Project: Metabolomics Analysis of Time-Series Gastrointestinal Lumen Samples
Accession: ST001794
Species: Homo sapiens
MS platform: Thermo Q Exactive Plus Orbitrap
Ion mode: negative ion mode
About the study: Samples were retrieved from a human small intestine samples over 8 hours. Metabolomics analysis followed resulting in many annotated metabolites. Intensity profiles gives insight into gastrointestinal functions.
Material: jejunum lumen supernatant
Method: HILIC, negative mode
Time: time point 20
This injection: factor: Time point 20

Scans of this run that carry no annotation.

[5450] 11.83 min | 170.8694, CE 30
126.8795; 100

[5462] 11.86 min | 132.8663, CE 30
132.8663; 100
98.9253; 1

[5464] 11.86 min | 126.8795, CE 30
126.8794; 100
125.1459; 4
107.1341; 4

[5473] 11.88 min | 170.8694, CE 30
126.8795; 100

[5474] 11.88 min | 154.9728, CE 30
110.9828; 100
154.9725; 19
66.9930; 18
126.9024; 3

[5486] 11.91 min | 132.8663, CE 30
132.8663; 100
55.4812; 1

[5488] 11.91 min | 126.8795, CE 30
126.8797; 100
94.2268; 4
79.5854; 4
81.2320; 4
78.7768; 4

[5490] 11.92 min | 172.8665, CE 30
128.8765; 100

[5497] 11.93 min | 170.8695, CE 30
126.8795; 100

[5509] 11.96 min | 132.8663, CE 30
132.8663; 100
118.8002; 1

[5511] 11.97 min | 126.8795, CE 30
126.8794; 100
51.0615; 4
115.0593; 4

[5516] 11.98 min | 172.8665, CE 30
128.8765; 100

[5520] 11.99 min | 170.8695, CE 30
126.8795; 100

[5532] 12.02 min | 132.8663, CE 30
132.8663; 100
85.5239; 1
106.9325; 1
115.2138; 1
60.1002; 1
125.4421; 1
95.3467; 1
87.5513; 1

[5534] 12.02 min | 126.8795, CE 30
126.8795; 100
76.3032; 5
66.6872; 5
57.6365; 5
87.6664; 4
79.5444; 4

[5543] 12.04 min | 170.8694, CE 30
126.8795; 100

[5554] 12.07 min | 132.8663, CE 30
132.8663; 100
59.6328; 1
90.3482; 1
54.8173; 1
68.5916; 1
96.8117; 1
101.2752; 1
84.7520; 1
65.7806; 1
71.0048; 1

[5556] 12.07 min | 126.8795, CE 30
126.8793; 100
60.5261; 7
81.2831; 5
71.8149; 5
117.3480; 5
55.6293; 4

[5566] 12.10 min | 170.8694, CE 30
126.8795; 100

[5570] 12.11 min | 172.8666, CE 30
128.8765; 100

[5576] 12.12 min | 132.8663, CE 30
132.8663; 100
101.8853; 1

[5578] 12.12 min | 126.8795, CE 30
126.8794; 100
66.0890; 6
74.0378; 5

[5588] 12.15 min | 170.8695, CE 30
126.8795; 100

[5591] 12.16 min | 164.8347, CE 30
164.8347; 100
136.9306; 17

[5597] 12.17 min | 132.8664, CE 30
132.8663; 100
110.9919; 2
124.0538; 1
71.0582; 1

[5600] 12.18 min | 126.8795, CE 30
126.8795; 100
61.5696; 6
113.6453; 5

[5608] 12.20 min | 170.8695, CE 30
126.8795; 100

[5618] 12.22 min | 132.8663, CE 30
132.8663; 100
89.0562; 1
62.1572; 1
101.3442; 1

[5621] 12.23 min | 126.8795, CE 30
126.8797; 100
94.5525; 7
67.2483; 7
72.5157; 6
64.4132; 6

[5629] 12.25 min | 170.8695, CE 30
126.8795; 100

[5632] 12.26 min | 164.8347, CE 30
164.8347; 100
136.9308; 16

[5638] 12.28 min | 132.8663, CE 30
132.8663; 100
127.6116; 1
89.6136; 1
88.9766; 1

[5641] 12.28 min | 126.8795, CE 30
126.8794; 100
68.3950; 7
114.7221; 6
69.4834; 6
75.0922; 6
83.7209; 5

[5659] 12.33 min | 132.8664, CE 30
132.8663; 100
124.2616; 1
72.5724; 1
119.6513; 1
51.5298; 1

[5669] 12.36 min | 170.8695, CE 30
126.8795; 100

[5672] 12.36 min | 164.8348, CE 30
164.8347; 100
136.9309; 20
127.3941; 1

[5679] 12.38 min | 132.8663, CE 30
132.8664; 100
131.0601; 1
106.1844; 1
54.4589; 1

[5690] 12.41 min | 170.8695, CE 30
126.8795; 100

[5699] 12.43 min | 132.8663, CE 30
132.8663; 100
73.8240; 1
121.1149; 1
77.0234; 1
51.2237; 1

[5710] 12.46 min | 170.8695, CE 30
126.8795; 100

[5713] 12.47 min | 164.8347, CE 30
164.8346; 100
136.9309; 23
161.5405; 1

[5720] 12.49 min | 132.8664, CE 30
132.8663; 100
52.1880; 1
59.2608; 1

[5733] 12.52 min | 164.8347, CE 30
164.8348; 100
136.9308; 23

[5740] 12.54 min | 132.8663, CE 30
132.8664; 100
55.9172; 2
91.0655; 2
103.2924; 2
73.2454; 2

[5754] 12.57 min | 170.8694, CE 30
126.8795; 100

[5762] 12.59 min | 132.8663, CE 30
132.8663; 100
70.2169; 2
52.2095; 2
64.5001; 1
53.1144; 1

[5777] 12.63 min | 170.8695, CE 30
126.8794; 100

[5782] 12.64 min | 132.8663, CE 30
132.8663; 100
68.2968; 2
74.7461; 2
84.3092; 2
86.2392; 2
78.1608; 2
92.1873; 2
122.3638; 1

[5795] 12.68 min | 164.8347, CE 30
164.8347; 100
136.9309; 23
130.8359; 1
156.0856; 1

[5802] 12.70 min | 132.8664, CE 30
132.8663; 100
87.7776; 2
71.7627; 2
65.3111; 2
61.0706; 2
124.8173; 2
67.2164; 2

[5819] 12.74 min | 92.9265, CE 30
92.9266; 100
71.9804; 22
60.8116; 16
53.2672; 16

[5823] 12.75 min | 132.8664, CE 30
132.8663; 100
51.3099; 2
118.7872; 2
53.3637; 1
80.5811; 1
56.1994; 1

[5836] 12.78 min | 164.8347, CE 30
164.8347; 100
136.9308; 21
159.8718; 1
161.8867; 1

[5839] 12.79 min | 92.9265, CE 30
92.9264; 100
91.1996; 14
76.3789; 14
64.0682; 13
65.3815; 12

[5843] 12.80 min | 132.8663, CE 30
132.8663; 100
56.9419; 2
75.9037; 2
61.0880; 1

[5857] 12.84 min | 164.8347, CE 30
164.8347; 100
136.9307; 18
146.1236; 1

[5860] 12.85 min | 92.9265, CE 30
92.9265; 100
67.1391; 13

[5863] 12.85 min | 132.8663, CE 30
132.8663; 100
120.3997; 2
57.9703; 2
88.9390; 2
86.6956; 2

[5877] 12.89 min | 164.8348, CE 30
164.8347; 100
136.9309; 18
139.6067; 1

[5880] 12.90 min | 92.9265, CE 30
92.9264; 100
67.6738; 13
57.6189; 13
59.3609; 11

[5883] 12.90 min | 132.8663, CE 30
132.8663; 100
67.1604; 2
54.9517; 2
61.2008; 2

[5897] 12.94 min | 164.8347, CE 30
164.8347; 100
136.9307; 18

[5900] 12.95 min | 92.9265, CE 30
92.9264; 100
70.5261; 10
